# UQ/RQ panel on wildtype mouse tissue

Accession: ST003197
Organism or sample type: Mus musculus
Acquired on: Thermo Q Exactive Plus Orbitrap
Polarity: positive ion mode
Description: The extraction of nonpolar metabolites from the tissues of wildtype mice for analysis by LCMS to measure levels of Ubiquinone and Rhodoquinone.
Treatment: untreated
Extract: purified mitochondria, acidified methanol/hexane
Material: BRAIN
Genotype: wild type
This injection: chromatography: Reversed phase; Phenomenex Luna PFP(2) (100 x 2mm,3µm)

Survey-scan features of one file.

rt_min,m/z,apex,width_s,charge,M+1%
4.33,851.625,7.6e4,14,2,59
4.33,934.618,7.2e4,7,-,-
4.33,731.546,5.9e4,4,-,-
4.33,771.599,5.7e4,12,-,-
4.33,766.646,5.4e4,4,1,45
4.33,624.564,5.1e4,10,1,62
4.33,895.666,4.9e4,4,-,-
4.33,687.528,4.8e4,12,-,-
4.33,845.633,4.5e4,4,-,-
4.33,739.629,4.4e4,5,-,-
4.33,663.012,4.4e4,11,-,-
4.33,680.588,4.4e4,3,-,-
4.33,872.645,4.3e4,6,-,-
4.33,722.618,3.1e4,4,-,-
4.33,982.739,3.0e4,7,-,-
4.33,945.702,3.0e4,6,-,-
4.33,984.754,3.0e4,10,-,-
4.33,651.558,2.9e4,8,-,-
4.33,678.579,2.9e4,4,-,-
4.33,937.704,2.8e4,7,-,-
4.34,621.440,7.8e4,23,-,-
4.34,649.420,7.2e4,2,-,-
4.34,769.654,6.9e4,2,-,-
4.34,791.659,5.5e4,4,-,-
4.34,779.093,5.5e4,11,-,-
4.34,708.602,3.6e4,4,1,65
4.34,915.668,3.5e4,6,-,-
4.34,649.535,3.4e4,7,-,-
4.34,980.739,2.5e4,9,-,-
4.35,766.534,5.4e4,11,-,-
4.35,857.667,3.3e4,7,-,-
4.36,795.661,8.8e4,4,-,-
4.36,666.591,6.0e4,4,-,-
4.36,763.575,4.5e4,8,-,-
4.36,611.361,4.0e4,2,-,-
4.36,645.485,3.5e4,7,-,-
4.36,854.582,3.3e4,7,-,-
4.36,891.681,3.0e4,13,-,-
4.36,967.659,2.9e4,7,-,-
4.36,667.603,2.9e4,6,-,-
4.37,817.459,9.1e4,6,-,-
4.37,718.549,7.3e4,4,-,-
4.37,731.557,7.1e4,8,-,-
4.37,610.611,6.8e4,13,1,51
4.37,643.369,4.9e4,59,-,-
4.37,809.102,4.6e4,7,-,-
4.37,627.412,4.5e4,4,-,-
4.37,767.514,4.1e4,9,-,-
4.37,897.731,3.9e4,6,-,-
4.37,877.628,3.4e4,5,-,-
4.37,889.653,3.3e4,10,-,-
4.37,800.100,2.3e4,8,-,-
4.37,981.739,2.3e4,4,-,-
4.38,750.596,9.4e4,5,-,-
4.38,905.655,8.8e4,4,-,-
4.38,721.055,6.3e4,12,-,-
4.38,692.571,4.4e4,3,-,-
4.38,919.574,4.2e4,5,1,92
4.38,948.731,3.6e4,5,-,-
4.38,830.116,3.5e4,7,1,79
4.38,903.699,3.5e4,4,-,-
4.38,881.611,3.2e4,6,-,-
4.38,995.706,3.0e4,7,-,-
4.38,787.094,2.8e4,9,-,-
4.39,754.530,1.1e5,3,-,-
4.39,702.540,7.0e4,4,-,-
4.39,796.539,5.8e4,9,1,52
4.39,874.647,5.8e4,11,-,-
4.39,650.548,5.3e4,6,1,50
4.39,913.736,3.8e4,7,-,-
4.39,896.156,3.8e4,8,-,-
4.39,936.718,3.3e4,10,-,-
4.39,878.654,3.2e4,5,-,-
4.39,859.118,3.1e4,10,-,-
4.39,960.706,2.8e4,5,-,-
4.41,664.615,9.2e4,4,1,49
4.41,665.460,8.8e4,9,-,-
4.41,773.597,8.2e4,4,-,-
4.41,766.663,5.9e4,4,-,-
4.41,636.565,5.6e4,6,1,62
4.41,888.664,5.5e4,4,-,-
4.41,696.600,5.1e4,3,-,-
4.41,907.635,5.1e4,4,-,-
4.41,685.548,4.8e4,3,-,-
4.41,868.697,4.7e4,4,-,-
4.41,710.626,4.6e4,4,-,-
4.41,853.692,4.2e4,5,1,81
4.41,676.528,4.1e4,5,2,58
4.41,816.632,4.0e4,6,-,-
4.41,765.079,3.7e4,9,-,-
4.41,743.068,3.2e4,9,-,-
4.41,992.758,3.2e4,3,-,-
4.41,898.743,3.1e4,7,-,-
4.41,899.729,3.1e4,8,-,-
4.41,791.535,2.9e4,5,-,-
4.41,756.077,2.4e4,6,-,-
4.42,865.153,9.1e4,6,-,-
4.42,814.643,8.3e4,2,-,-
4.42,893.696,7.4e4,7,-,-
4.42,770.634,6.3e4,6,-,-
4.42,844.643,5.9e4,4,-,-
4.42,894.171,5.3e4,7,-,-
4.42,642.512,5.2e4,6,-,-
4.42,918.721,4.8e4,6,-,-
4.42,862.643,4.6e4,6,-,-
4.42,916.677,4.4e4,5,-,-
4.42,886.707,4.2e4,10,-,-
4.42,714.566,4.2e4,4,-,-
4.42,940.741,3.9e4,5,-,-
4.42,974.730,3.8e4,4,-,-
4.42,931.695,3.8e4,8,-,-
4.42,951.669,3.5e4,5,-,-
4.42,616.616,3.5e4,6,-,-
4.42,911.709,3.4e4,13,-,-
4.42,605.531,3.4e4,6,-,-
4.42,895.162,3.0e4,5,-,-
4.42,629.601,3.0e4,7,-,-
4.42,699.045,3.0e4,6,-,-
4.42,623.543,2.6e4,12,-,-
4.42,734.062,2.6e4,6,-,-
4.42,635.452,2.5e4,6,-,-
4.42,932.182,2.3e4,6,-,-
4.42,693.589,2.2e4,5,-,-
4.43,736.629,5.9e4,4,-,-
4.43,703.572,4.7e4,4,-,-
4.44,652.564,5.5e4,6,-,-
4.44,866.145,4.6e4,6,1,39
4.44,753.651,2.6e4,3,-,-
4.45,923.197,3.2e4,4,-,-
4.46,909.670,4.3e4,3,-,-
4.46,888.157,3.8e4,3,-,-
4.46,823.127,2.7e4,2,-,-
4.46,845.134,2.7e4,5,-,-
4.47,710.454,9.4e4,3,-,-
4.47,754.504,7.7e4,3,-,-
4.47,741.566,6.4e4,6,-,-
4.47,699.424,3.9e4,4,-,-
4.47,818.470,3.1e4,10,-,-
4.47,844.128,2.8e4,9,-,-
4.48,716.546,1.1e5,7,-,-
4.48,728.465,4.6e4,4,-,-
4.48,775.448,2.5e4,12,-,-
4.49,742.573,9.8e4,8,-,-
4.49,743.584,7.8e4,9,-,-
4.49,932.681,7.7e4,8,-,-
4.49,669.421,7.5e4,8,-,-
4.49,974.740,5.7e4,5,-,-
4.49,713.577,5.4e4,4,-,-
4.49,695.605,5.4e4,3,-,-
4.49,921.726,5.4e4,4,-,-
4.49,625.580,5.3e4,3,-,-
4.49,930.713,5.0e4,10,-,-
4.49,988.728,4.1e4,3,-,-
4.49,970.771,3.7e4,5,-,-
4.49,723.633,3.6e4,5,-,-
4.49,709.621,3.4e4,6,-,-
4.50,646.515,1.1e5,6,-,-
4.50,698.554,7.6e4,6,-,-
4.50,713.444,7.0e4,6,-,-
4.51,752.649,7.3e4,9,-,-
4.52,772.621,1.1e5,5,-,-
4.52,637.385,6.0e4,6,-,-
4.53,879.601,1.1e5,5,-,-
4.53,618.613,1.1e5,7,-,-
4.53,912.733,1.1e5,6,1,79
4.53,667.641,1.0e5,5,-,-
4.53,743.437,9.8e4,4,-,-
4.53,975.746,7.3e4,6,-,-
4.53,600.612,5.2e4,5,-,-
4.54,922.733,1.1e5,6,-,-
4.54,861.625,1.0e5,5,-,-
4.54,615.587,9.8e4,5,-,-
4.54,639.504,8.0e4,4,-,-
4.54,707.491,9.5e4,2,-,-
4.54,896.738,8.3e4,4,-,-
4.54,614.491,6.7e4,5,-,-
4.55,747.603,1.1e5,5,-,-
4.55,706.509,1.0e5,4,-,-
4.55,694.635,9.2e4,7,-,-
4.55,915.730,9.2e4,2,-,-
4.55,902.347,5.7e4,2,-,-
4.55,657.549,5.6e4,6,-,-
4.56,752.661,1.1e5,3,-,-
4.56,682.617,9.6e4,2,-,-
4.56,729.608,9.6e4,4,-,-
4.56,629.378,8.3e4,2,-,-
4.56,917.706,7.9e4,2,-,-
4.56,980.775,6.0e4,4,-,-
4.56,943.726,4.6e4,2,-,-
4.56,988.752,4.4e4,8,-,-
4.56,949.751,4.3e4,4,-,-
4.57,719.536,1.1e5,4,-,-
4.57,740.608,8.2e4,2,1,66
4.57,982.782,7.4e4,5,-,-
4.57,678.604,6.8e4,7,-,-
4.57,708.633,6.5e4,7,1,44
4.57,972.749,5.9e4,4,-,-
4.57,656.546,5.7e4,9,-,-
4.57,681.616,5.1e4,6,-,-
4.57,679.621,5.0e4,4,-,-
